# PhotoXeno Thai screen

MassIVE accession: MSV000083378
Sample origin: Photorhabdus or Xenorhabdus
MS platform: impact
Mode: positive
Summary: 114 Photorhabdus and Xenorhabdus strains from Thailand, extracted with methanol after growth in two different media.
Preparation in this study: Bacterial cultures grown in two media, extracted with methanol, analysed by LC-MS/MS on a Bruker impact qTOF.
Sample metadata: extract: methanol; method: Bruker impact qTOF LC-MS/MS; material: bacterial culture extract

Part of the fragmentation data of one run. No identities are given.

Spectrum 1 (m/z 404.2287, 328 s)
99.0430  18%
100.0502  12%
102.0663  6%
111.0434  24%
122.0641  41%
129.0535  8%
131.0710  13%
133.0854  100%
134.0880  7%
144.0772  40%
155.0698  20%
155.0991  7%
166.0904  21%
173.0824  8%
175.0964  15%
177.1122  33%
188.1037  14%
197.1096  7%
199.0951  8%
219.1231  13%
221.1372  6%
400.1963  7%

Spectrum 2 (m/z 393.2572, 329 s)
102.0663  17%
122.0626  8%
124.0800  6%
131.0687  5%
133.0852  100%
134.0893  6%
144.0761  65%
146.0925  6%
155.0986  10%
166.0904  48%
177.1125  50%
188.0712  5%
188.1030  22%
210.1156  8%
216.1009  5%
221.1380  13%
299.2131  10%
300.2022  6%
393.2608  43%

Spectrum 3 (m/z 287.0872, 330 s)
96.0434  7%
114.0540  22%
173.0599  100%
174.0631  10%
201.0549  29%
202.0571  5%

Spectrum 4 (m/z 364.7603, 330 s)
100.1112  100%
101.1148  9%
114.0902  22%
118.0676  63%
128.1067  33%
131.1282  5%
132.0836  5%
134.0261  29%
142.0866  20%
156.1016  20%
173.0417  11%
174.0572  6%
185.1648  6%
199.1813  11%
227.1753  8%
231.1529  11%
259.1475  5%
343.2819  11%
354.2756  6%
357.2982  26%
358.3004  5%
364.7649  16%

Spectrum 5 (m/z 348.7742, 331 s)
100.1110  100%
101.1142  7%
114.0906  29%
128.1064  17%
142.0857  26%
156.1017  12%
185.1649  12%
199.1804  8%
213.1601  11%
227.1774  12%
244.2133  7%
340.2609  17%
343.2819  8%
348.7784  13%

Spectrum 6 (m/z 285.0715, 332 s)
173.0597  100%
174.0632  11%
201.0546  42%
202.0580  5%

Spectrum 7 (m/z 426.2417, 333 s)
96.0427  9%
99.0432  15%
111.0432  16%
122.0640  24%
122.0803  9%
124.0797  10%
126.0538  27%
133.0855  100%
136.0616  44%
144.0757  32%
155.0704  17%
166.0910  22%
177.1125  34%
188.1030  17%
215.1061  13%
286.2044  9%
336.2146  21%
336.7174  11%
348.0707  39%
379.2454  17%
379.7472  10%
404.2558  9%

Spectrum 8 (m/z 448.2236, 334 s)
104.0518  6%
150.0582  10%
201.0542  10%
243.0657  4%
297.0759  100%
298.0795  18%
448.2283  51%

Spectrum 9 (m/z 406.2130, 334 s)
102.0665  42%
111.0720  6%
124.0801  31%
133.0854  100%
134.0890  7%
146.0937  14%
155.0986  20%
168.1069  4%
177.1123  33%
199.1255  8%
221.1384  7%
406.2180  8%

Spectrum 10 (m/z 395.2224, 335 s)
100.1110  16%
109.0750  8%
114.0905  27%
142.0857  21%
157.0650  14%
159.0918  19%
168.1127  7%
185.1645  21%
188.0708  27%
199.1806  11%
205.0979  11%
213.1354  9%
213.1618  21%
253.1668  11%
284.2074  10%
300.2033  40%
300.7057  8%
307.2119  62%
326.2452  23%
343.2836  8%
392.2539  19%
393.2431  100%

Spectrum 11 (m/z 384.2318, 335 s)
100.1108  31%
114.0907  66%
118.0689  16%
126.1002  15%
133.0851  27%
134.0268  87%
142.0862  72%
147.0812  17%
171.1481  39%
185.1669  14%
201.0543  93%
213.1614  18%
243.0671  36%
285.0766  100%
286.0802  29%
303.0939  17%
312.2295  56%
326.2433  23%
343.2811  48%
348.7794  26%
349.2797  19%
378.7301  32%

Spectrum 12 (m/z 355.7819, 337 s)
100.1110  100%
101.1141  6%
114.0902  18%
128.1063  26%
142.0856  13%
156.1018  19%
199.1802  14%
227.1768  11%
241.1913  7%
340.2626  5%
343.2815  5%
354.1339  6%
354.2758  12%
355.7861  13%

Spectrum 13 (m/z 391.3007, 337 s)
100.1113  15%
114.0905  52%
142.0860  55%
143.0880  5%
149.0227  8%
185.1644  57%
186.1682  7%
199.1805  16%
213.1608  65%
227.1753  21%
230.1974  9%
285.2289  14%
285.7302  5%
300.2031  6%
326.2444  100%
327.2484  21%
343.2809  22%
344.2847  6%
355.7865  15%
356.2870  5%
357.2979  6%
391.3051  33%

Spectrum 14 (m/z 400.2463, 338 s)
109.0751  2%
118.0674  2%
126.1016  2%
129.0686  2%
131.0472  2%
134.0263  5%
157.0646  13%
158.0688  2%
159.0912  3%
188.0700  9%
196.1080  2%
201.0555  2%
203.0390  2%
205.0965  4%
213.1345  4%
247.0313  2%
251.1703  4%
253.1649  2%
276.0692  2%
307.2111  26%
307.7128  11%
400.2505  100%

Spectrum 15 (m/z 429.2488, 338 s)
102.0666  41%
124.0798  35%
133.0852  100%
155.0981  24%
177.1120  37%
199.1248  10%
215.1065  10%
216.1100  11%
221.1385  11%
232.1325  12%
233.1362  17%
250.1437  23%
251.1477  36%
252.1503  10%
297.0754  14%
336.2140  18%
379.2452  16%
391.1575  14%
408.1846  24%
425.2112  67%
426.2135  36%
429.2537  86%

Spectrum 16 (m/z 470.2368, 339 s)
133.0848  8%
134.0256  2%
177.1124  3%
234.0954  3%
250.1428  2%
262.0894  8%
263.0506  2%
297.0742  5%
315.0316  3%
317.0480  7%
333.0389  5%
337.1211  2%
379.2455  2%
449.1916  6%
450.1937  3%
450.7650  4%
451.2646  3%
459.2510  3%
467.2330  3%
468.0237  5%
468.2346  7%
470.2414  100%

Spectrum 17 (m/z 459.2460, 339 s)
99.0431  23%
111.0429  17%
113.0692  15%
133.0852  75%
134.0257  15%
144.0763  13%
157.0648  100%
158.0684  46%
166.0911  13%
177.1118  22%
189.1348  29%
221.1401  14%
226.0860  21%
264.1582  13%
329.0496  19%
379.2442  57%
379.7462  31%
392.2516  16%
435.7810  13%
457.2187  17%
457.2675  22%
459.2412  21%

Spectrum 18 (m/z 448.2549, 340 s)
104.0516  16%
120.0798  9%
122.0636  10%
133.0854  84%
134.0266  10%
144.0762  48%
157.0646  9%
166.0899  45%
177.1119  30%
188.1027  32%
210.1168  21%
221.1390  15%
232.1293  16%
233.0262  27%
245.1281  13%
254.1434  9%
275.0378  11%
297.0772  18%
302.1492  35%
317.0480  100%
318.0518  15%
439.2531  14%

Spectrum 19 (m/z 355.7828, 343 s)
100.1108  100%
101.1149  6%
114.0903  13%
128.1060  28%
142.0859  11%
156.1016  22%
157.0647  5%
185.1653  7%
199.1808  9%
213.1599  6%
227.1773  10%
241.1898  4%
244.2128  10%
340.2606  10%
354.2770  9%
355.7854  11%

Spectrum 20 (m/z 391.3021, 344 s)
100.0748  5%
100.1114  6%
114.0903  80%
142.0858  100%
143.0891  9%
185.1649  48%
186.1671  5%
196.1327  6%
201.0548  7%
213.1602  56%
214.1626  9%
227.1759  6%
230.1979  8%
255.1708  9%
285.2308  11%
326.2448  80%
327.2477  12%
340.2579  10%
343.2825  27%
344.2847  6%
378.7302  6%
391.3050  29%

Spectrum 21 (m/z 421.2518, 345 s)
149.0595  5%
159.0445  5%
176.0562  5%
176.0696  5%
215.1066  22%
232.1332  51%
233.1175  12%
250.1437  100%
251.1471  9%
274.0712  6%
348.1447  4%
372.1443  5%
390.1549  14%
407.1812  38%
408.1667  18%

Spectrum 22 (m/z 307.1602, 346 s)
112.0843  30%
114.0536  100%
124.0786  19%
133.0640  19%
134.0585  19%
145.0587  22%
159.0445  56%
173.0580  33%
173.0913  21%
187.0783  22%
192.0342  24%
196.0934  41%
215.0711  41%
215.1077  46%
216.0744  50%
222.1504  30%
232.1326  81%
233.1368  33%
250.1428  67%
251.1474  21%
261.1068  30%
307.1637  29%

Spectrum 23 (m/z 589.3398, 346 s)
95.0496  11%
133.0849  100%
177.1126  37%
219.1214  8%
221.1393  13%
243.1207  9%
245.1373  7%
283.1740  14%
284.1773  8%
331.1730  9%
371.2288  8%
378.7310  17%
397.2297  8%
407.2610  8%
425.1935  17%
548.3195  10%
585.3391  8%
585.3731  9%
586.3384  9%
586.3591  10%
587.2386  9%
589.3455  17%

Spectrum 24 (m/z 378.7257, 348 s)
100.0740  3%
112.0857  2%
115.0855  2%
130.0637  2%
134.0263  2%
142.0878  2%
146.0595  2%
159.0916  6%
170.0920  3%
188.0706  9%
189.0750  2%
195.1494  2%
205.0977  2%
220.1430  6%
229.1472  20%
233.1624  2%
256.1673  3%
285.6899  36%
286.1913  11%
286.6924  2%
300.2025  4%
378.7297  100%

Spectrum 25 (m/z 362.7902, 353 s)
100.1109  100%
101.1139  5%
114.0907  6%
128.1065  33%
156.1016  25%
199.1806  10%
213.1958  5%
227.1792  5%
241.1920  5%
244.2132  5%
354.2758  12%
357.2972  6%
362.7939  11%

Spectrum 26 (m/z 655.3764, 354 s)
95.0477  5%
111.0430  5%
113.0587  5%
131.0700  7%
133.0854  100%
134.0889  6%
155.0697  7%
175.0962  7%
177.1121  36%
195.1237  8%
199.0968  5%
221.1384  8%
239.1488  10%
243.1229  6%
283.1750  8%
287.1479  7%
327.2015  7%
331.1759  5%
371.2276  6%
375.2003  4%
415.2531  5%
419.2261  4%

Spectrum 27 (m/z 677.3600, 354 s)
95.0476  3%
111.0433  4%
131.0699  4%
133.0855  57%
134.0887  4%
137.0593  3%
155.0701  3%
175.0964  5%
177.1123  21%
199.0967  4%
221.1385  4%
239.1489  4%
243.1236  4%
283.1759  3%
287.1496  5%
327.2011  3%
331.1763  3%
375.2013  3%
666.3721  4%
674.3562  6%
674.8609  4%
677.3640  100%

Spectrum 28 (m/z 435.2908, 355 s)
133.0849  51%
134.0257  15%
143.1176  61%
171.1130  55%
177.1122  16%
185.1646  18%
213.1604  24%
257.1613  13%
258.1448  17%
270.1823  20%
275.1718  18%
279.1706  18%
320.2372  11%
338.2153  17%
388.2559  29%
413.2759  39%
413.7789  24%
415.2485  15%
430.7539  10%
431.2549  61%
431.7546  51%
435.2945  100%

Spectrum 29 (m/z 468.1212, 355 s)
95.0472  5%
111.0434  5%
128.0617  5%
129.0692  12%
133.0849  33%
134.0261  11%
137.0589  4%
155.0708  5%
157.0643  100%
158.0685  10%
177.1120  6%
226.0859  7%
260.0739  25%
297.0779  4%

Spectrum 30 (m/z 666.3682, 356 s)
111.0436  7%
131.0698  9%
133.0852  100%
155.0707  8%
177.1117  43%
217.1051  11%
261.1266  10%
283.1741  7%
287.1503  7%
305.1580  13%
331.1778  10%
349.1864  17%
393.2079  11%
407.1826  15%
422.2553  13%
437.2362  17%
481.2613  14%
525.2867  17%
569.3190  9%
613.3372  7%
651.3146  8%
666.3725  37%

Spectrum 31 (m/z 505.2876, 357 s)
104.0517  14%
132.1010  8%
133.0852  42%
161.1068  13%
177.1109  19%
188.1040  9%
220.1455  7%
221.1375  9%
232.1299  7%
262.0898  10%
355.0783  7%
362.7971  6%
437.2341  6%
447.2417  7%
501.2602  16%
501.5980  20%
501.9301  13%
502.2552  13%
502.5994  9%
503.2667  92%
503.6011  100%
505.2940  28%

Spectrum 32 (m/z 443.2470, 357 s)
114.0903  11%
142.0856  16%
159.0917  5%
185.1644  29%
188.0699  5%
213.1599  35%
214.1633  5%
230.1971  7%
305.2133  17%
305.7142  7%
326.2438  100%
327.2476  19%
329.2141  6%
334.7625  7%
398.2534  60%
398.7542  31%
399.2565  9%
422.2547  61%
422.7562  36%
423.2569  9%
439.3272  6%
440.8396  4%

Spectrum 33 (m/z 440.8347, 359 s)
114.0906  10%
142.0854  14%
185.1650  22%
213.1596  37%
214.1628  5%
230.1974  6%
326.2439  100%
327.2462  17%
334.7636  11%
398.2533  15%
398.7570  5%
422.2550  15%
422.7547  6%
439.3277  9%
440.8411  6%

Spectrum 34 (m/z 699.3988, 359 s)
111.0430  4%
113.0587  5%
131.0696  8%
133.0853  100%
134.0890  8%
137.0594  4%
155.0699  7%
175.0965  6%
177.1120  43%
195.1224  5%
199.0964  4%
221.1388  8%
239.1483  6%
243.1222  6%
283.1750  7%
287.1487  6%
327.2008  6%
331.1758  5%
371.2274  6%
375.2021  4%

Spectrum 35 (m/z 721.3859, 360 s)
111.0429  2%
113.0591  2%
131.0702  2%
133.0854  28%
134.0887  2%
155.0705  2%
175.0968  2%
177.1124  10%
221.1379  2%
239.1490  2%
243.1231  1%
283.1759  1%
287.1482  2%
327.2002  2%
393.2110  1%
481.2632  2%
710.4009  4%
710.9028  3%
718.3820  4%
718.8925  3%
719.4088  3%
721.3903  100%

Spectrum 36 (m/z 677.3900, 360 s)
95.0486  5%
111.0427  7%
113.0605  6%
131.0690  14%
133.0852  100%
134.0876  8%
155.0690  5%
157.0645  14%
175.0965  6%
177.1118  46%
195.1229  6%
219.1226  5%
221.1387  14%
239.1488  6%
243.1217  8%
283.1763  6%
287.1491  7%
327.2010  6%
375.2008  6%
392.1800  16%
411.1035  5%
432.2576  5%

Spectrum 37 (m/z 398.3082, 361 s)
100.1112  24%
114.0909  78%
128.1061  18%
142.0860  100%
143.0885  11%
156.1012  18%
185.1642  44%
188.0710  10%
199.1804  23%
213.1595  49%
227.1751  27%
269.1857  13%
276.6967  11%
292.2374  9%
306.2219  47%
306.7245  9%
326.2444  67%
327.2494  9%
340.2595  43%
343.2811  27%
357.2978  13%
398.3125  46%

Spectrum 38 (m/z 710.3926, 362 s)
131.0690  9%
133.0853  100%
177.0334  9%
177.1121  45%
261.1304  12%
305.1577  11%
331.1760  10%
349.1831  17%
390.1557  20%
393.2097  17%
408.1646  24%
425.1925  10%
437.2372  20%
440.1365  11%
466.1534  10%
481.2610  13%
525.2883  13%
568.1971  34%
586.2062  73%
587.2078  9%
640.2170  47%
710.3987  31%

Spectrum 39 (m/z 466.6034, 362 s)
102.0648  5%
111.0432  6%
113.0588  6%
131.0693  6%
133.0856  100%
134.0882  6%
155.0703  8%
157.0647  6%
177.1116  37%
195.1234  10%
213.1595  5%
221.1396  10%
239.1493  8%
283.1771  7%
327.2015  7%
371.2265  7%
392.2321  6%
398.2545  6%
415.2546  6%
422.2545  8%
459.2822  5%
463.2897  6%

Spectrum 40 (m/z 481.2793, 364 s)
111.0435  5%
131.0702  6%
133.0853  100%
134.0888  6%
155.0691  7%
175.0957  6%
177.1119  45%
183.1124  6%
195.1220  6%
221.1389  8%
239.1484  7%
265.1649  5%
283.1758  6%
287.1485  6%
297.0751  8%
327.2013  8%
371.2286  5%
415.2535  6%
459.2799  5%
477.2727  9%
477.7762  14%
481.2820  11%

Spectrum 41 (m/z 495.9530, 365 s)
95.0483  4%
99.0429  4%
113.0588  5%
131.0691  6%
133.0852  100%
134.0889  7%
151.0958  5%
155.0702  5%
155.0992  5%
175.0966  6%
177.1119  39%
195.1234  6%
221.1380  8%
239.1484  8%
283.1755  8%
287.1497  5%
327.2014  8%
331.1746  4%
371.2281  7%
415.2546  7%
459.2789  5%
495.9581  13%

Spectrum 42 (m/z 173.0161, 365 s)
98.9824  100%
103.0543  5%
108.0435  9%
115.0542  14%
116.0577  6%
117.0688  23%
126.0365  5%
126.0538  8%
127.0511  8%
127.9592  4%
128.0583  9%
131.0818  8%
137.0224  4%
145.0603  9%
155.0579  5%

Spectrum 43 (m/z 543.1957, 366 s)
111.0431  11%
133.0852  100%
134.0266  58%
136.0417  11%
142.0496  13%
159.0440  13%
177.1120  23%
215.1062  49%
232.1328  24%
233.1169  27%
250.1442  22%
281.0762  11%
356.1495  21%
374.1597  83%
375.1631  23%
390.1538  18%
392.1706  50%
393.1742  14%
424.1414  14%
437.2347  11%
525.1903  40%
543.2009  61%

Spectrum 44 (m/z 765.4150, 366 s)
95.0478  4%
111.0425  3%
113.0590  3%
131.0691  4%
133.0853  52%
134.0889  4%
155.0698  3%
175.0972  3%
177.1121  20%
221.1382  4%
265.1651  2%
283.1754  4%
287.1494  3%
327.2007  3%
331.1750  3%
371.2279  3%
754.4260  4%
754.9249  3%
762.4078  4%
762.9340  6%
763.4359  4%
765.4151  100%

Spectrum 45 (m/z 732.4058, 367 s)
111.0429  10%
133.0855  100%
175.0935  12%
177.1116  36%
221.1371  23%
261.1305  11%
287.1502  12%
305.1581  10%
318.1735  56%
335.7473  22%
336.7485  10%
371.2244  10%
393.2111  24%
404.2544  51%
404.7528  42%
437.2376  16%
481.2666  15%
525.2880  26%
569.3166  10%
613.3466  18%
721.4221  11%
732.4120  19%

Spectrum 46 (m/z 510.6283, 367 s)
102.0661  4%
113.0592  6%
131.0695  6%
133.0853  100%
134.0891  6%
155.0704  5%
155.0989  5%
175.0967  5%
177.1121  39%
195.1227  7%
221.1384  9%
239.1496  8%
283.1752  7%
287.1490  4%
327.2025  5%
371.2274  7%
415.2536  6%
459.2802  5%

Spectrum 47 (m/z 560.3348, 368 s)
102.0656  10%
117.0904  8%
133.0853  87%
137.0583  7%
144.0775  12%
155.0986  16%
166.0905  7%
177.1122  43%
221.1376  15%
281.0783  8%
349.1851  7%
379.2470  11%
393.2087  9%
404.2533  100%
404.7535  48%
405.2534  8%
481.2616  10%
525.2890  13%
543.1487  8%
554.6375  9%
554.9780  9%
558.2952  8%

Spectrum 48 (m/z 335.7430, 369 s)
119.0850  6%
129.1016  33%
130.0855  25%
131.0482  6%
147.0804  11%
147.1122  69%
148.1147  6%
171.1490  100%
172.1518  11%
185.1646  54%
186.1683  7%
187.0071  6%
199.1439  36%
205.0165  4%
213.1595  57%
214.1635  8%
242.1869  9%
260.1970  79%
261.1996  9%
277.0803  5%
312.2282  9%
321.0702  7%

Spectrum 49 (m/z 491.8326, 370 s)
131.0485  8%
131.1174  6%
133.0854  12%
143.1181  5%
147.1121  5%
177.1120  5%
185.1286  40%
185.1648  5%
213.1608  7%
256.2015  10%
257.1603  5%
258.1449  8%
270.1815  7%
275.1718  11%
284.1960  14%
310.0941  5%
355.2708  5%
383.2654  10%
388.2545  16%
435.2936  5%
487.3230  7%
491.8374  100%

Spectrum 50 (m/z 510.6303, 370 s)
113.0590  5%
131.0482  5%
131.0694  5%
133.0854  100%
134.0888  8%
155.0695  4%
155.0977  6%
175.0958  6%
177.1119  39%
195.1225  9%
221.1375  9%
239.1489  8%
283.1751  9%
319.0828  5%
327.2016  11%
337.0927  4%
371.2267  8%
415.2530  7%
459.2798  5%
485.1444  4%
503.3065  6%

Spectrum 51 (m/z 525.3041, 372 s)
111.0427  4%
113.0592  5%
131.0695  6%
133.0853  100%
134.0882  8%
155.0987  5%
157.0858  4%
175.0963  4%
177.1119  49%
195.1222  8%
221.1387  13%
239.1492  8%
265.1648  6%
283.1754  8%
285.0763  6%
327.2003  8%
335.0600  6%
353.0695  8%
371.2263  7%
415.2530  5%
459.2800  7%
525.3103  14%

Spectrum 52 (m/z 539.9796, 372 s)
113.0581  6%
131.0482  6%
131.0699  6%
133.0854  100%
134.0890  6%
155.0697  5%
155.0983  5%
157.0651  6%
175.0967  5%
177.1121  42%
195.1224  6%
221.1379  13%
239.1486  6%
265.1650  5%
283.1748  7%
285.0752  6%
307.0576  5%
327.2014  7%
371.2267  6%
415.2544  6%
459.2794  5%
539.9848  15%

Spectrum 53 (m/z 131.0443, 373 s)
95.0481  11%
102.0453  12%
103.0530  100%
104.0566  11%
105.0436  24%

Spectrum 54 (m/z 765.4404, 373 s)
133.0854  99%
134.0888  23%
177.1116  75%
195.1207  15%
201.0530  25%
221.1382  16%
243.0644  20%
285.0759  100%
286.0803  14%
307.0556  44%
308.0626  17%
309.1881  19%
326.1529  23%
332.6552  40%
333.1593  16%
334.1636  15%
334.6640  32%
341.1705  36%
478.2338  14%
574.6401  18%
574.9745  15%
670.4800  19%

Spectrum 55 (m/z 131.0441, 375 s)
95.0483  9%
102.0455  14%
103.0531  100%
104.0565  9%
105.0437  30%

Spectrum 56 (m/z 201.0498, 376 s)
98.0585  5%
103.0529  19%
105.0324  4%
115.0534  18%
117.0701  5%
131.0488  6%
144.0564  6%
145.0634  12%
155.0572  4%
172.0508  4%
173.0597  100%
174.0631  16%

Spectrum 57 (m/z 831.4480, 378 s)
113.0611  5%
131.0704  10%
133.0856  100%
134.0881  5%
155.0697  5%
157.0854  5%
175.0953  9%
177.1122  43%
199.0964  6%
221.1393  9%
243.1240  6%
285.0748  5%
309.1928  5%
327.2024  6%
332.6566  7%
333.1600  7%
371.2280  5%
415.2523  5%
503.3064  6%
563.1025  5%
828.9750  6%
831.4523  76%

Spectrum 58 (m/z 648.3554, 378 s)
102.0664  25%
113.0587  4%
117.0896  8%
124.0802  22%
131.0695  7%
133.0854  100%
134.0883  5%
146.0932  12%
155.0984  32%
168.1054  5%
175.0970  8%
177.1122  49%
199.1251  22%
221.1385  24%
243.1521  16%
265.1650  12%
309.1920  7%
350.0230  5%
646.2585  10%
648.3639  24%

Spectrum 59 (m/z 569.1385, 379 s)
113.0590  5%
131.0698  6%
133.0851  100%
134.0893  6%
177.1120  44%
178.1146  5%
199.1257  6%
221.1384  14%
239.1478  7%
265.1654  5%
283.1750  10%
285.0753  7%
286.1407  5%
287.1476  6%
307.0580  6%
327.2011  8%
371.2263  6%
415.2540  6%
426.2487  5%
459.2793  5%
503.3048  5%
567.2186  5%

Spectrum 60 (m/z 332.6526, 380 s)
114.0900  43%
126.1036  35%
129.0694  25%
130.0742  33%
131.0477  65%
147.1127  71%
150.1295  50%
157.0634  43%
171.1489  100%
179.9644  55%
183.0798  36%
185.1652  68%
199.1439  37%
201.0551  39%
205.0176  23%
213.1603  63%
215.1061  23%
217.1526  25%
260.1969  38%
319.0567  32%
326.2450  59%
327.2461  29%

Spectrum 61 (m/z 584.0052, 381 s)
95.0478  4%
102.0665  5%
113.0589  5%
124.0799  4%
131.0688  5%
133.0855  100%
134.0890  7%
155.0981  6%
175.0956  5%
177.1122  46%
195.1226  5%
221.1381  12%
239.1495  7%
265.1643  7%
283.1758  7%
303.0988  10%
327.2015  5%
371.2271  7%
415.2537  5%
459.2776  6%
584.0091  9%

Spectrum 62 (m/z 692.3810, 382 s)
102.0666  9%
124.0799  12%
131.0692  5%
133.0853  71%
134.0882  5%
144.0761  9%
146.0928  11%
155.0989  14%
166.0907  8%
175.0962  5%
177.1123  37%
188.1024  7%
199.1246  12%
221.1387  11%
243.1517  8%
265.1646  7%
320.1890  5%
332.6572  6%
390.1589  4%
689.9107  7%
690.4147  4%
692.3873  100%

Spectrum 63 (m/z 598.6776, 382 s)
102.0667  5%
113.0600  5%
124.0793  5%
131.0697  6%
133.0854  100%
134.0894  7%
175.0966  5%
177.1122  42%
195.1227  5%
221.1389  13%
265.1652  4%
283.1753  8%
327.2033  7%
371.2269  5%
459.2784  6%
598.6828  9%
